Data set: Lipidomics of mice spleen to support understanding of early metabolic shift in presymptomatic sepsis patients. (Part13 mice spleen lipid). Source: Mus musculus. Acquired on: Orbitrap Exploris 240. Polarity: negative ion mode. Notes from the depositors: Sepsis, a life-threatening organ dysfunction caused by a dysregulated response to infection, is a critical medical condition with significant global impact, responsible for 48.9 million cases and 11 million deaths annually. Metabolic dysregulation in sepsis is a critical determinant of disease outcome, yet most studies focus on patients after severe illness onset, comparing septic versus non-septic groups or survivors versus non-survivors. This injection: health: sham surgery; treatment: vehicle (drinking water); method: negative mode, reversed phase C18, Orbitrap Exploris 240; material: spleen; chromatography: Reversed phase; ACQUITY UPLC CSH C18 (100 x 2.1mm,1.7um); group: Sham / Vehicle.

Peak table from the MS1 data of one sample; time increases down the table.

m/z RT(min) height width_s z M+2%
903.981 5.96 1.9e5 5 - -
905.111 5.96 1.9e5 7 1 41
874.160 5.96 1.7e5 11 - -
893.085 5.96 1.5e5 9 - -
868.532 5.96 1.4e5 10 - -
833.035 5.96 1.3e5 7 1 82
909.090 5.96 1.3e5 5 1 -
831.112 5.97 3.4e5 7 1 72
905.977 5.97 2.5e5 6 1 68
894.084 5.97 2.4e5 11 1 40
876.039 5.97 2.2e5 6 - -
815.139 5.97 2.1e5 5 1 -
877.039 5.97 2.0e5 7 - -
901.038 5.97 1.7e5 5 1 60
916.009 5.97 1.5e5 5 1 -
928.016 5.98 1.9e5 6 1 75
671.099 5.98 1.7e5 5 1 36
903.116 5.98 1.6e5 8 1 -
914.010 5.99 1.3e5 7 1 -
205.840 6.01 4.3e5 74 - -
256.955 6.02 4.5e5 77 - -
207.837 6.03 4.5e5 74 - -
954.123 6.03 3.0e5 7 1 -
209.834 6.03 1.9e5 67 - -
219.892 6.03 1.2e5 44 - -
493.242 6.04 3.2e5 47 - -
204.974 6.04 1.5e5 41 - -
217.866 6.05 2.3e5 45 - -
817.151 6.06 3.4e5 4 1 -
844.013 6.06 2.7e5 4 1 -
229.874 6.06 1.7e5 49 - -
874.100 6.07 4.3e5 4 1 70
846.011 6.07 3.4e5 5 1 54
878.125 6.07 2.7e5 3 1 80
840.530 6.07 1.9e5 4 - -
346.018 6.07 1.5e5 7 - -
820.150 6.07 1.4e5 3 - -
867.550 6.07 1.3e5 3 - -
914.053 6.07 1.3e5 3 1 -
918.547 6.08 5.5e5 7 1 -
